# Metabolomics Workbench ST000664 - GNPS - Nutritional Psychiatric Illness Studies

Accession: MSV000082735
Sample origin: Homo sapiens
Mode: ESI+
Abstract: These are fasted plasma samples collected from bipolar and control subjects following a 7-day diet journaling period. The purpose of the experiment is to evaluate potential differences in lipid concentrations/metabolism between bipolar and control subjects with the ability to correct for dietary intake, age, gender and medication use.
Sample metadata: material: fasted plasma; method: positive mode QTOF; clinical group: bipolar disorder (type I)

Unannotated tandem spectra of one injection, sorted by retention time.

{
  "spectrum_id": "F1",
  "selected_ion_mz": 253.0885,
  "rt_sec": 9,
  "peaks": [[59.0628, 33], [116.9681, 65], [134.9784, 6], [195.0355, 100], [253.0902, 13]]
}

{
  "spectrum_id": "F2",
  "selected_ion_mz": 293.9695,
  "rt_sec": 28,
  "peaks": [[115.0408, 5], [116.9687, 3], [157.0499, 13], [161.0959, 5], [195.0353, 15], [203.0880, 5], [277.1307, 7], [277.1787, 3], [277.1870, 3], [293.9717, 100]]
}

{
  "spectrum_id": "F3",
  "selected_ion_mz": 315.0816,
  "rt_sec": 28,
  "peaks": [[217.0171, 11], [227.1326, 12], [232.9928, 93], [254.9722, 73], [256.0134, 22], [257.0182, 100], [269.1274, 10], [287.1471, 18], [297.1309, 14], [315.0824, 64]]
}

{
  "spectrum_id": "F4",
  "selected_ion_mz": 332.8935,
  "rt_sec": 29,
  "peaks": [[136.9406, 100], [234.9171, 90], [272.9428, 8], [332.8954, 16]]
}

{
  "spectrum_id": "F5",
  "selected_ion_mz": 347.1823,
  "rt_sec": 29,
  "peaks": [[115.1226, 7], [136.9758, 10], [138.9779, 10], [203.0436, 12], [257.0309, 6], [285.0304, 6], [287.0814, 7], [303.0299, 25], [312.0390, 6], [347.1825, 100]]
}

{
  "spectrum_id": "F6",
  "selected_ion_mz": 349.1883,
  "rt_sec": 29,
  "peaks": [[136.9467, 5], [166.9539, 3], [215.0364, 7], [251.1045, 3], [251.1219, 4], [267.0750, 3], [305.0248, 12], [314.2836, 9], [331.0487, 7], [349.1863, 100]]
}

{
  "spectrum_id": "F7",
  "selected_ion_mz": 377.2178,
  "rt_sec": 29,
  "peaks": [[136.9400, 32], [136.9774, 25], [256.9627, 21], [274.9756, 6], [278.9564, 25], [286.9951, 9], [294.8736, 8], [294.9320, 100], [342.3109, 12], [377.2198, 61]]
}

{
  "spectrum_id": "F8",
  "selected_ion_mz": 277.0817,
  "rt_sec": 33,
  "peaks": [[59.0651, 9], [98.9759, 23], [156.9358, 6], [157.0176, 27], [157.0500, 5], [158.0134, 19], [203.0915, 5], [217.0222, 38], [217.0595, 9], [277.0831, 100]]
}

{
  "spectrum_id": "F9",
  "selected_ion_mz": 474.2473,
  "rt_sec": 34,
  "peaks": [[59.0633, 5], [88.0772, 24], [267.1188, 2], [376.2538, 2], [387.1826, 11], [403.3242, 2], [414.2078, 25], [439.3326, 3], [472.7083, 2], [474.2507, 100]]
}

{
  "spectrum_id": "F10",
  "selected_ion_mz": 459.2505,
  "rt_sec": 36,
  "peaks": [[59.0624, 20], [371.2098, 3], [399.1546, 2], [423.3116, 4], [459.2501, 100]]
}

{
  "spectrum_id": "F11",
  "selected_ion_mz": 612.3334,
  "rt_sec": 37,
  "peaks": [[116.9701, 6], [195.0346, 60], [198.1288, 10], [237.0839, 100], [286.1656, 10], [357.0795, 7], [612.3276, 53]]
}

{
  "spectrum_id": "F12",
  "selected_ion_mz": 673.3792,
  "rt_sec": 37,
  "peaks": [[154.0662, 4], [201.0469, 5], [286.1442, 16], [287.1225, 3], [287.1483, 8], [298.1237, 8], [376.2579, 5], [378.2818, 5], [613.2280, 3], [673.3749, 100]]
}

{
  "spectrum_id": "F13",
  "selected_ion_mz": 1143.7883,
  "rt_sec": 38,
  "peaks": [[376.2593, 58], [393.2862, 100], [751.5098, 30], [768.5363, 79], [1143.7900, 19]]
}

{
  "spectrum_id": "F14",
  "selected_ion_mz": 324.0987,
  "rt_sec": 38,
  "peaks": [[100.1125, 5], [175.1160, 2], [225.1982, 2], [307.1628, 4], [324.1018, 100]]
}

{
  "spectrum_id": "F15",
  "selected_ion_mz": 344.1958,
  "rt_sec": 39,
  "peaks": [[59.0630, 54], [85.0287, 20], [152.0626, 9], [153.0696, 8], [201.0595, 19], [285.1995, 8], [286.1482, 46], [327.0099, 12], [327.0801, 100], [344.1952, 29]]
}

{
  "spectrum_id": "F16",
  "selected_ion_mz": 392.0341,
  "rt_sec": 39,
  "peaks": [[149.0213, 23], [195.0326, 17], [270.0479, 17], [288.0552, 31], [331.0401, 65], [332.0458, 43], [375.2361, 8], [375.2587, 10], [375.2798, 8], [376.2565, 100]]
}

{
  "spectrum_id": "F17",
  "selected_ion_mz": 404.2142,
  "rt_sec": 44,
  "peaks": [[175.0155, 19], [231.0779, 4], [275.0672, 6], [331.1300, 71], [387.1920, 100]]
}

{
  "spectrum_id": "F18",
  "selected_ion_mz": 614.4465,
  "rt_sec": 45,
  "peaks": [[115.0747, 4], [133.0876, 2], [233.1796, 2], [289.1942, 2], [291.2186, 3], [314.1703, 6], [415.2625, 8], [579.4166, 6], [597.4113, 5], [614.4519, 100]]
}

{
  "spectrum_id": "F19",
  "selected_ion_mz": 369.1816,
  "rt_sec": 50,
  "peaks": [[83.0520, 6], [175.0158, 13], [257.0599, 14], [309.1747, 30], [313.1200, 100], [352.2710, 6], [352.2892, 8], [369.1861, 71]]
}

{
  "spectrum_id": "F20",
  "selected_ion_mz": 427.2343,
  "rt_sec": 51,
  "peaks": [[59.0632, 36], [232.9869, 5], [263.1236, 2], [276.9106, 3], [324.3274, 2], [344.9767, 2], [409.3507, 3], [410.2259, 5], [410.3199, 2], [427.2344, 100]]
}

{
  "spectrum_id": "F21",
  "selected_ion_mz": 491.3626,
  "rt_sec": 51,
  "peaks": [[195.0289, 7], [195.0441, 6], [207.1087, 5], [308.1999, 35], [374.2453, 36], [377.3018, 7], [392.2557, 100], [431.1683, 12], [431.1976, 7], [455.3198, 7]]
}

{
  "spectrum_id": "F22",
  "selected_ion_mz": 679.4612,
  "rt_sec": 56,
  "peaks": [[135.0807, 3], [365.1353, 9], [485.2738, 8], [559.1379, 9], [619.2875, 15], [679.4693, 100]]
}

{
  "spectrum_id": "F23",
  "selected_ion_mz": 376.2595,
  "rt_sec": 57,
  "peaks": [[209.1321, 7], [256.9623, 20], [275.1733, 5], [293.1891, 10], [302.1889, 7], [315.9979, 8], [341.2724, 5], [341.3071, 11], [359.3125, 4], [376.2589, 100]]
}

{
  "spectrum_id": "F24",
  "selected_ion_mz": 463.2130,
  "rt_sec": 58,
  "peaks": [[59.0630, 19], [88.0766, 3], [340.9969, 1], [376.2644, 18], [381.1216, 2], [403.1462, 4], [406.1670, 3], [445.3477, 2], [463.2126, 100]]
}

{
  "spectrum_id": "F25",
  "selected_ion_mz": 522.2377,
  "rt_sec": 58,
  "peaks": [[260.9939, 8], [337.0231, 12], [393.0851, 40], [449.1465, 100], [505.2179, 7], [522.2454, 11]]
}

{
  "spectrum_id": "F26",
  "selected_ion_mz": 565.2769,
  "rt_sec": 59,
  "peaks": [[59.0642, 6], [116.9666, 9], [195.0375, 28], [311.0035, 8], [329.0036, 6], [371.0554, 100], [393.0933, 11], [505.3293, 11], [509.2191, 8], [565.2759, 67]]
}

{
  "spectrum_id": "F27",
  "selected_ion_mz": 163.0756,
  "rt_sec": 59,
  "peaks": [[51.0268, 11], [53.0422, 13], [77.0404, 22], [77.0514, 8], [102.9677, 17], [105.0370, 43], [107.0753, 13], [109.9516, 3], [145.0695, 7], [163.0779, 100]]
}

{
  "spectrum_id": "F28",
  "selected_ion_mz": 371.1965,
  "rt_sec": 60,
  "peaks": [[59.0618, 41], [116.9709, 20], [175.0144, 15], [195.0405, 61], [231.0772, 12], [268.2620, 89], [268.9566, 13], [311.0142, 12], [315.1391, 73], [371.1985, 100]]
}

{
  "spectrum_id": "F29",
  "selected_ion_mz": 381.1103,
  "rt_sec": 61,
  "peaks": [[98.9774, 7], [172.9490, 42], [214.9906, 18], [238.9959, 18], [240.9889, 13], [260.9619, 23], [321.1340, 20], [336.8906, 6], [364.2902, 26], [381.1118, 100]]
}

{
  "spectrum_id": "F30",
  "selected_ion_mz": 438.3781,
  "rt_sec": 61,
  "peaks": [[133.0860, 26], [149.0187, 23], [177.1119, 22], [195.0360, 20], [239.1475, 48], [257.9604, 14], [337.2007, 23], [403.2599, 14], [421.3373, 17], [438.3728, 100]]
}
